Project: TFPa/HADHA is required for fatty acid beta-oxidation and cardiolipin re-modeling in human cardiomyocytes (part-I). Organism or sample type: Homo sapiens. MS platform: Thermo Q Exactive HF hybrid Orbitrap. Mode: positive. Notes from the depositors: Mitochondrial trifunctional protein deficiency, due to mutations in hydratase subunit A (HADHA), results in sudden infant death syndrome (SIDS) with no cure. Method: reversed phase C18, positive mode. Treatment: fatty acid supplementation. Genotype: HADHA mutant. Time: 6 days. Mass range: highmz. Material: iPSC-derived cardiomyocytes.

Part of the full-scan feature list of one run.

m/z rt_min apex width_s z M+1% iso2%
1614.6142 4.86 6.0e4 4 - - -
1588.6211 4.86 3.7e5 2 - - -
1552.0594 4.86 3.6e5 3 - - -
1667.1007 4.86 3.1e5 4 1 99 -
1561.6057 4.86 2.9e5 2 1 70 -
1445.0157 4.86 2.7e5 3 1 61 -
1952.8629 4.86 2.4e5 3 - - -
1525.6061 4.86 1.9e5 2 1 104 -
1953.3805 4.86 1.8e5 10 - - -
1578.1148 4.87 2.8e5 5 - - -
1476.0346 4.87 2.6e5 2 - - -
1966.8836 4.87 2.4e5 9 - - -
1495.0704 4.87 2.3e5 2 - - -
1604.0880 4.87 2.0e5 3 - - -
1583.5887 4.87 1.9e5 4 - - -
1961.3744 4.87 1.6e5 4 1 172 -
1675.0953 4.88 3.3e5 2 - - -
1470.0310 4.88 3.0e5 3 - - -
1511.0513 4.88 2.8e5 3 - - -
1950.3792 4.88 2.5e5 3 - - -
1585.0685 4.88 2.2e5 4 - - -
1589.6240 4.89 2.7e5 5 - - -
1625.0767 4.89 2.7e5 4 1 144 -
1955.8912 4.89 2.2e5 9 - - -
1545.5869 4.89 1.9e5 7 - - -
1604.5949 4.89 1.8e5 3 - - -
1499.0590 4.90 4.0e5 3 - - -
1628.0944 4.90 3.2e5 5 - - -
1463.1491 4.90 2.7e5 7 - - -
1937.3717 4.90 2.0e5 8 - - -
1972.3804 4.90 1.8e5 6 - - -
1524.1196 4.91 4.2e5 9 - - -
1962.8801 4.91 2.3e5 4 2 122 -
1951.3725 4.91 2.2e5 3 - - -
1954.3938 4.91 2.1e5 5 - - -
1968.8888 4.91 2.0e5 7 - - -
1976.8762 4.91 1.9e5 3 - - -
1209.3446 4.91 1.7e5 4 2 99 -
1489.0994 4.91 9.2e4 3 - - -
1496.0464 4.91 3.5e5 4 - - -
1929.8755 4.91 3.4e5 3 1 102 -
1578.6237 4.91 2.9e5 4 - - -
1983.8882 4.91 2.2e5 4 - - -
1987.3920 4.91 2.0e5 3 2 123 -
1585.1429 4.92 4.1e5 3 - - -
1937.8798 4.92 3.8e5 6 1 70 -
1941.8803 4.92 3.5e5 5 2 128 -
1554.6179 4.92 3.3e5 6 - - -
1973.3828 4.92 3.2e5 5 1 56 56
1956.3991 4.92 3.2e5 3 2 137 -
1927.8758 4.92 3.0e5 8 - - -
1923.8732 4.92 2.8e5 5 - - -
1958.3984 4.92 2.7e5 5 - - -
1925.8664 4.92 2.5e5 7 - - -
1945.9054 4.92 2.4e5 2 - - -
1981.8876 4.92 2.3e5 5 - - -
1902.3867 4.92 2.3e5 3 - - -
1558.5944 4.92 2.3e5 4 - - -
1905.8846 4.92 2.2e5 6 1 161 -
1935.8752 4.92 2.2e5 8 - - -
1949.3786 4.92 2.1e5 8 - - -
1910.3646 4.92 2.0e5 4 - - -
1967.3802 4.93 3.3e5 6 - - -
1967.9025 4.93 3.2e5 3 - - -
1950.8826 4.93 3.0e5 4 - - -
1926.3812 4.93 2.3e5 5 1 112 -
1985.3870 4.93 1.5e5 7 - - -
1930.3924 4.94 3.3e5 3 1 188 108
1561.0891 4.94 2.5e5 2 - - -
1964.3789 4.94 2.3e5 6 - - -
1969.8967 4.94 1.9e5 5 - - -
1916.3742 4.94 1.9e5 4 2 133 -
1980.8968 4.94 8.4e4 5 - - -
1906.4001 4.95 3.6e5 3 1 77 -
1522.6045 4.95 2.7e5 3 - - -
1923.3908 4.95 2.4e5 4 - - -
1926.8759 4.95 2.2e5 5 - - -
1928.8747 4.95 2.2e5 7 - - -
1633.1229 4.95 2.1e5 2 - - -
1576.1050 4.95 2.1e5 3 - - -
1237.7766 4.95 1.9e5 3 1 95 -
1958.8743 4.95 1.9e5 5 - - -
1581.6069 4.95 1.8e5 2 - - -
1952.8865 4.95 1.7e5 4 - - -
1912.3691 4.95 1.6e5 3 2 116 -
1913.8671 4.95 1.6e5 6 - - -
1462.1387 4.95 1.0e5 6 - - -
1561.6128 4.95 7.6e4 4 - - -
1551.6171 4.96 4.0e5 3 - - -
1533.5879 4.96 3.0e5 5 - - -
1450.0864 4.96 2.3e5 3 - - -
1968.3937 4.96 2.2e5 8 - - -
1535.5949 4.96 1.7e5 3 - - -
1614.1394 4.97 4.2e5 6 - - -
1542.5906 4.97 2.8e5 5 1 111 -
1967.8721 4.97 2.0e5 2 - - -
1934.3721 4.97 1.7e5 7 2 155 -
1945.3766 4.97 1.6e5 5 1 113 -
1939.8892 4.97 1.4e5 4 - - -
1986.3860 4.97 1.4e5 3 - - -
